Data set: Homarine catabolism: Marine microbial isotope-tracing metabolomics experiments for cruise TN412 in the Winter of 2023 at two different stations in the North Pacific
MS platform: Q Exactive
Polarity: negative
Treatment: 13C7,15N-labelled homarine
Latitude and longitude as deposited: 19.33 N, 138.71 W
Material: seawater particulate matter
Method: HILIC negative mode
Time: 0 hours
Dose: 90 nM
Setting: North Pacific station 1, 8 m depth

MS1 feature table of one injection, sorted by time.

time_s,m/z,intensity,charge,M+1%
1076,65.013,1.9e5,-,-
1076,68.013,1.8e5,-,-
1076,254.919,1.3e5,-,-
1076,145.051,1.3e5,-,-
1076,136.051,1.2e5,-,-
1076,122.035,1.1e5,-,-
1076,148.051,1.1e5,-,-
1076,81.045,1.0e5,-,-
1076,66.009,9.3e4,-,-
1076,150.067,8.5e4,-,-
1076,65.997,8.5e4,-,-
1076,159.067,8.2e4,-,-
1076,124.051,7.5e4,-,-
1076,228.932,7.4e4,-,-
1076,107.024,7.3e4,-,-
1076,110.035,6.5e4,-,-
1076,133.051,5.7e4,-,-
1076,125.035,5.2e4,-,-
1076,108.019,5.2e4,-,-
1076,175.062,5.1e4,-,-
1076,144.056,4.9e4,-,-
1076,111.055,4.5e4,-,-
1076,111.019,4.5e4,-,-
1076,99.019,4.3e4,-,-
1076,328.879,3.1e4,-,-
1076,123.019,2.5e4,-,-
1077,92.024,1.6e5,-,-
1077,97.040,5.6e4,-,-
1077,67.029,3.8e4,-,-
1077,235.121,3.1e4,-,-
1078,137.035,4.8e4,-,-
1078,196.931,3.5e4,-,-
1078,148.961,3.0e4,-,-
1080,214.082,1.1e5,-,-
1080,146.024,4.3e4,-,-
1081,114.935,2.7e4,-,-
1082,160.051,3.0e4,-,-
1082,133.040,2.9e4,-,-
1082,96.976,2.8e4,-,-
1082,133.059,2.4e4,-,-
1083,226.929,2.3e4,-,-
1083,165.040,2.2e4,-,-
1084,72.008,3.2e4,-,-
1084,232.950,3.0e4,-,-
1085,96.008,4.4e4,-,-
1085,354.879,3.4e4,-,-
1086,212.876,3.1e4,-,-
1086,123.757,2.6e4,-,-
1087,98.966,5.6e4,-,-
1088,112.936,2.4e5,-,-
1088,61.027,6.7e4,-,-
1088,82.960,2.6e4,-,-
1088,87.019,2.4e4,-,-
1089,61.017,4.7e4,-,-
1090,115.920,3.8e4,-,-
1091,116.079,2.7e4,-,-
1092,61.002,1.7e5,-,-
1092,292.917,2.6e4,-,-
1093,262.908,7.4e4,-,-
1093,71.013,4.6e4,-,-
1093,116.959,2.5e4,-,-
1094,90.009,6.6e4,-,-
1094,152.983,3.5e4,-,-
1094,137.035,3.4e4,-,-
1095,132.056,2.3e5,-,-
1095,136.051,1.1e5,-,-
1095,120.056,8.4e4,-,-
1095,122.035,7.8e4,-,-
1095,157.051,6.3e4,-,-
1095,61.027,6.0e4,-,-
1095,114.019,4.9e4,-,-
1095,162.067,4.6e4,-,-
1095,189.078,2.9e4,-,-
1095,100.039,2.7e4,-,-
1096,138.066,4.6e4,-,-
1096,256.237,4.3e4,-,-
1096,125.035,4.1e4,-,-
1096,283.630,3.6e4,-,-
1096,144.056,2.8e4,-,-
1096,293.176,2.8e4,-,-
1096,227.058,2.8e4,-,-
1096,148.961,2.4e4,-,-
1096,224.907,2.3e4,-,-
1097,204.913,2.9e4,-,-
1097,246.930,2.5e4,-,-
1098,157.011,3.7e4,-,-
1098,212.876,2.8e4,-,-
1099,209.009,3.6e4,-,-
1099,206.046,2.1e4,-,-
1099,165.019,2.1e4,-,-
1100,146.024,3.7e4,-,-
1101,61.004,6.7e4,-,-
1101,165.040,2.5e4,-,-
1102,157.086,3.6e4,-,-
1102,78.918,2.2e4,-,-
1103,235.121,3.2e4,-,-
1104,186.933,3.6e4,-,-
1105,93.017,2.7e4,-,-
1106,61.002,1.5e5,-,-
1106,151.039,4.1e4,-,-
